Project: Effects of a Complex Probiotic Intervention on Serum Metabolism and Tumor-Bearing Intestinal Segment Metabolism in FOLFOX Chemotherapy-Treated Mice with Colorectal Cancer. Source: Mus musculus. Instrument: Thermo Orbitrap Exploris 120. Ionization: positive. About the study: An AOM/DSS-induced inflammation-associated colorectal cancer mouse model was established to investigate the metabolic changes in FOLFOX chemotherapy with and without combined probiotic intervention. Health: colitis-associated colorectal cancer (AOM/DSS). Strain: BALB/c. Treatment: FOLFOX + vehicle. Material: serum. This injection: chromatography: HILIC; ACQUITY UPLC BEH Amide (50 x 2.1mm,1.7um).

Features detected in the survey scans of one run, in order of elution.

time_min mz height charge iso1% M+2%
2.12 542.289 3.4e5 - - -
2.12 276.090 2.9e5 - - -
2.12 143.082 2.8e5 - - -
2.12 188.074 2.1e5 - - -
2.12 536.371 1.8e5 - - -
2.12 180.066 1.8e5 - - -
2.12 155.118 1.4e5 - - -
2.12 206.118 1.3e5 - - -
2.12 296.065 1.3e5 - - -
2.12 458.349 1.3e5 - - -
2.12 549.320 9.9e4 - - -
2.12 121.065 9.6e4 - - -
2.12 275.278 8.6e4 - - -
2.13 578.322 3.9e5 - - -
2.13 126.066 3.8e5 - - -
2.13 186.113 2.5e5 - - -
2.13 550.314 2.3e5 - - -
2.13 510.320 2.3e5 - - -
2.13 135.092 2.2e5 - - -
2.13 172.083 1.8e5 - - -
2.13 202.107 1.5e5 - - -
2.13 113.046 1.0e5 - - -
2.13 138.077 9.8e4 - - -
2.13 88.051 9.5e4 - - -
2.13 187.071 8.4e4 - - -
2.15 500.278 9.6e5 - - -
2.15 198.062 4.3e5 - - -
2.15 382.259 2.7e5 - - -
2.15 738.449 1.8e5 2 90 -
2.15 166.038 1.2e5 - - -
2.15 101.107 9.1e4 - - -
2.15 226.053 7.7e4 - - -
2.16 536.336 1.7e6 1 27 -
2.16 273.049 5.3e5 - - -
2.16 257.075 2.8e5 - - -
2.16 274.202 2.4e5 - - -
2.16 600.331 2.3e5 1 39 -
2.16 760.463 1.5e5 2 85 -
2.16 199.087 1.2e5 - - -
2.17 360.275 2.2e6 1 21 -
2.17 160.133 1.4e6 1 9 -
2.17 426.286 2.7e5 - - -
2.17 486.380 2.4e5 - - -
2.17 316.145 2.1e5 - - -
2.18 609.365 2.5e6 1 36 -
2.18 358.259 1.7e6 1 20 -
2.18 426.322 8.6e5 1 27 -
2.18 149.019 4.5e5 - - -
2.18 150.064 4.0e5 - - -
2.18 184.028 3.1e5 - - -
2.18 202.039 2.9e5 - - -
2.18 333.171 2.5e5 - - -
2.18 203.023 2.5e5 - - -
2.18 164.993 2.3e5 - - -
2.18 272.128 2.0e5 - - -
2.18 373.274 1.7e5 - - -
2.18 225.055 1.7e5 - - -
2.18 355.264 1.6e5 - - -
2.18 306.172 1.5e5 - - -
2.19 534.319 1.5e6 1 28 -
2.19 538.351 6.9e5 1 28 -
2.19 99.092 3.0e5 - - -
2.19 550.292 1.8e5 - - -
2.19 139.048 1.6e5 - - -
2.19 265.118 1.4e5 - - -
2.19 199.064 1.3e5 - - -
2.19 372.275 1.3e5 - - -
2.19 259.116 1.1e5 - - -
2.21 498.320 6.8e5 - - -
2.21 344.227 1.6e5 - - -
2.21 782.476 1.2e5 2 85 -
2.21 113.107 8.4e4 - - -
2.21 398.125 7.1e4 - - -
2.21 414.099 7.0e4 - - -
2.22 146.027 1.5e6 1 5 4
2.22 376.143 4.2e5 1 19 -
2.22 185.071 3.7e5 - - -
2.22 202.098 3.2e5 - - -
2.22 576.331 3.0e5 1 33 -
2.22 356.244 1.3e5 - - -
2.22 804.488 9.8e4 2 64 -
2.22 204.077 8.6e4 - - -
2.22 134.118 7.5e4 - - -
2.23 180.102 6.7e5 - - -
2.23 205.097 3.3e5 - - -
2.23 578.347 1.6e5 - - -
2.23 198.113 1.0e5 - - -
2.23 250.148 8.0e4 - - -
2.23 88.112 7.1e4 - - -
2.24 330.228 9.6e5 1 16 -
2.24 131.082 5.6e5 - - -
2.24 81.045 4.2e5 - - -
2.24 318.210 2.7e5 - - -
2.24 408.169 1.6e5 - - -
2.24 510.320 1.4e5 - - -
2.24 255.080 1.3e5 - - -
2.24 542.339 1.3e5 3 89 -
2.24 456.333 8.5e4 - - -
2.24 174.079 7.3e4 - - -
2.25 130.098 9.0e5 - - -
